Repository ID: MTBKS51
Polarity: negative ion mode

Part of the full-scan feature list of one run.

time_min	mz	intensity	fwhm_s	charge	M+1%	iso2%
9.01	208.830	3.0e0	4	-	-	-
9.02	162.834	1.4e1	3	-	-	-
9.02	180.871	7.4e0	4	-	-	-
9.03	145.927	1.6e1	9	-	-	-
9.03	112.979	5.1e0	5	-	-	-
9.03	216.867	5.1e0	4	-	-	-
9.05	127.870	2.2e1	12	-	-	-
9.06	160.845	1.8e1	7	-	-	-
9.07	631.013	4.1e0	6	-	-	-
9.07	117.929	2.5e1	6	-	-	-
9.07	293.176	9.5e0	6	-	-	-
9.07	168.836	9.1e0	7	-	-	-
9.07	339.204	8.1e0	3	-	-	-
9.07	147.893	3.6e0	5	-	-	-
9.08	178.978	7.1e0	3	-	-	-
9.09	236.111	1.2e1	6	-	-	-
9.09	521.068	5.1e0	6	-	-	-
9.10	125.930	1.6e1	4	-	-	-
9.10	160.839	1.4e1	4	-	-	-
9.11	157.864	6.1e0	3	-	-	-
9.12	115.919	3.7e1	18	-	-	-
9.12	195.806	1.0e1	5	-	-	-
9.12	136.896	9.9e0	7	-	-	-
9.12	117.925	2.5e1	6	-	-	-
9.12	134.990	1.0e1	6	-	-	-
9.12	141.863	7.1e0	4	-	-	-
9.13	114.934	1.3e1	5	-	-	-
9.13	146.938	1.1e1	6	-	-	-
9.13	112.989	9.1e0	7	-	-	-
9.13	101.936	6.4e0	4	-	-	-
9.14	170.830	1.0e1	5	-	-	-
9.14	165.861	5.1e0	5	-	-	-
9.15	159.870	1.6e1	6	-	-	-
9.15	123.899	8.1e0	4	-	-	-
9.15	101.921	6.1e0	3	-	-	-
9.16	134.893	2.2e1	6	-	-	-
9.16	206.970	1.7e1	6	-	-	-
9.16	135.898	7.7e0	4	-	-	-
9.16	217.860	6.1e0	3	-	-	-
9.16	153.878	6.1e0	4	-	-	-
9.17	134.986	1.4e1	4	-	-	-
9.18	199.804	1.0e1	4	-	-	-
9.18	168.832	1.0e1	8	-	-	-
9.19	136.896	8.8e0	3	-	-	-
9.21	218.864	9.1e0	3	-	-	-
9.23	586.016	6.1e0	5	-	-	-
9.23	125.930	1.5e1	7	-	-	-
9.24	170.829	1.8e1	5	-	-	-
9.24	183.012	1.6e1	5	-	-	-
9.25	146.937	1.4e1	3	-	-	-
9.25	178.975	1.3e1	7	-	-	-
9.25	187.847	8.5e0	4	-	-	-
9.26	378.779	4.4e0	5	-	-	-
9.27	125.875	3.4e1	9	-	-	-
9.27	100.932	2.4e1	8	-	-	-
9.27	135.900	1.1e1	5	-	-	-
9.27	123.904	1.0e1	3	-	-	-
9.28	136.894	1.1e1	4	-	-	-
9.28	157.865	6.1e0	2	-	-	-
9.28	339.184	5.1e0	5	-	-	-
9.29	502.082	6.1e0	4	-	-	-
9.29	405.260	1.9e1	10	-	-	-
9.30	168.838	1.0e1	5	-	-	-
9.31	118.933	1.2e1	4	-	-	-
9.31	195.811	1.2e1	5	-	-	-
9.32	162.839	1.7e1	7	-	-	-
9.33	114.934	1.4e1	5	-	-	-
9.34	102.948	2.6e1	21	-	-	-
9.34	117.928	2.5e1	17	-	-	-
9.34	206.972	1.6e1	4	-	-	-
9.34	183.016	1.4e1	4	-	-	-
9.34	163.856	1.1e1	5	-	-	-
9.34	130.887	3.0e0	5	-	-	-
9.36	183.013	1.5e1	4	-	-	-
9.36	217.866	1.0e1	4	-	-	-
9.36	199.807	8.1e0	4	-	-	-
9.38	125.873	3.1e1	11	-	-	-
9.38	118.992	1.2e1	25	-	-	-
9.39	114.940	1.4e1	5	-	-	-
9.39	122.892	9.1e0	3	-	-	-
9.40	368.973	3.7e1	10	-	-	-
9.41	162.987	1.1e1	5	-	-	-
9.41	143.865	9.1e0	13	-	-	-
9.42	160.843	2.0e1	4	-	-	-
9.42	134.986	1.0e1	4	-	-	-
9.43	168.987	1.0e1	3	-	-	-
9.44	405.272	1.7e1	5	-	-	-
9.44	339.183	1.3e1	5	-	-	-
9.44	161.864	9.9e0	3	-	-	-
9.44	205.831	9.4e0	4	-	-	-
9.44	217.857	7.1e0	4	-	-	-
9.45	162.835	1.8e1	6	-	-	-
9.45	146.936	1.2e1	6	-	-	-
9.46	485.294	7.1e0	6	-	-	-
9.47	135.898	8.1e0	9	-	-	-
9.48	125.926	1.8e1	7	-	-	-
9.48	183.009	1.3e1	3	-	-	-
9.49	170.834	1.3e1	4	-	-	-
9.50	134.897	1.7e1	6	-	-	-
9.50	217.865	8.1e0	3	-	-	-
9.51	199.803	1.3e1	7	-	-	-
9.51	153.867	8.1e0	5	-	-	-
9.51	128.929	5.1e0	7	-	-	-
9.51	206.969	1.9e1	9	-	-	-
9.52	102.949	2.3e1	6	-	-	-
9.52	168.843	7.1e0	5	-	-	-
9.52	112.983	6.3e0	9	-	-	-
9.53	405.264	2.3e1	10	-	-	-
9.53	103.920	1.5e1	2	-	-	-
9.53	127.925	2.0e0	5	-	-	-
9.54	117.924	2.2e1	7	-	-	-
9.55	100.931	2.5e1	12	-	-	-
9.55	143.982	5.1e0	5	-	-	-
9.56	168.992	7.1e0	5	-	-	-
9.56	198.853	4.1e0	4	-	-	-
9.56	130.888	3.0e0	2	-	-	-
9.56	119.916	2.0e0	3	-	-	-
9.56	134.893	2.3e1	6	-	-	-
9.57	151.874	8.1e0	3	-	-	-
9.57	129.871	3.7e0	4	-	-	-
9.58	125.929	1.1e1	5	-	-	-
9.58	517.112	3.0e0	4	-	-	-
9.59	144.924	9.7e0	3	-	-	-
9.59	123.900	9.4e0	4	-	-	-
9.60	143.871	8.1e0	3	-	-	-
9.61	162.837	2.3e1	4	-	-	-
9.61	485.270	4.6e0	6	-	-	-
9.62	167.863	3.0e0	4	-	-	-
9.63	168.840	1.2e1	4	-	-	-
9.63	151.878	1.0e1	2	-	-	-
9.63	136.908	5.1e0	4	-	-	-
9.64	100.934	2.9e1	5	-	-	-
9.64	103.919	1.4e1	11	-	-	-
9.64	272.793	6.7e0	4	-	-	-
9.64	190.924	6.6e0	6	-	-	-
9.64	174.822	5.1e0	6	-	-	-
9.64	340.183	3.0e0	5	-	-	-
9.64	552.635	3.0e0	4	-	-	-
9.65	153.877	5.1e0	5	-	-	-
9.67	228.811	2.0e0	3	-	-	-
9.67	160.840	2.5e1	15	-	-	-
9.67	146.932	1.0e1	4	-	-	-
9.68	125.874	3.1e1	11	-	-	-
9.68	144.921	7.1e0	4	-	-	-
9.68	209.829	6.1e0	5	-	-	-
9.68	152.895	3.0e0	5	-	-	-
9.68	309.164	3.0e0	4	-	-	-
9.68	798.473	3.0e0	4	-	-	-
9.69	170.833	1.5e1	6	-	-	-
9.69	134.987	1.5e1	14	-	-	-
9.69	157.868	1.2e1	4	-	-	-
9.69	118.992	8.7e0	4	-	-	-
9.69	241.788	6.1e0	2	-	-	-
9.69	133.907	3.0e0	4	-	-	-
9.70	178.979	9.3e0	4	-	-	-
9.70	101.939	8.2e0	7	-	-	-
9.70	143.987	6.1e0	4	-	-	-
9.71	138.010	5.9e0	8	-	-	-
9.71	609.649	4.1e0	6	-	-	-
9.72	125.929	1.4e1	3	-	-	-
9.72	197.858	6.1e0	4	-	-	-
9.72	287.775	3.0e0	4	-	-	-
9.72	189.859	3.0e0	3	-	-	-
9.73	162.838	2.1e1	6	-	-	-
9.73	164.839	1.2e1	3	-	-	-
9.74	368.972	2.2e1	13	-	-	-
9.74	217.857	8.1e0	6	-	-	-
9.74	113.919	4.0e0	6	-	-	-
9.75	179.842	7.7e0	4	-	-	-
9.76	205.841	1.3e1	4	-	-	-
9.76	118.993	1.0e1	3	-	-	-
9.77	123.905	8.1e0	5	-	-	-
9.78	146.938	1.8e1	4	-	-	-
9.79	162.980	1.2e1	6	-	-	-
9.80	159.866	1.7e1	5	-	-	-
9.80	152.907	7.1e0	3	-	-	-
9.81	160.846	2.1e1	6	-	-	-
9.81	134.890	1.9e1	7	-	-	-
9.82	485.269	2.5e1	7	-	-	-
9.82	225.897	5.1e0	3	-	-	-
9.82	270.857	4.1e0	4	-	-	-
9.83	101.936	9.3e0	5	-	-	-
9.83	172.826	1.3e1	8	-	-	-
9.85	102.949	2.3e1	12	-	-	-
9.85	114.937	1.0e1	5	-	-	-
9.85	118.986	1.0e1	3	-	-	-
9.85	128.877	3.0e0	4	-	-	-
9.86	249.185	1.6e1	6	-	-	-
9.86	199.804	1.2e1	5	-	-	-
9.86	198.861	4.1e0	4	-	-	-
9.87	153.868	1.1e1	5	-	-	-
9.89	136.894	1.1e1	3	-	-	-
9.89	101.933	8.3e0	4	-	-	-
9.89	168.985	8.1e0	5	-	-	-
9.89	485.278	2.4e1	5	-	-	-
9.89	141.867	1.4e1	10	-	-	-
9.90	168.830	1.0e1	6	-	-	-
9.90	123.898	6.1e0	4	-	-	-
9.90	152.901	5.1e0	5	-	-	-
9.90	124.889	4.1e0	3	-	-	-
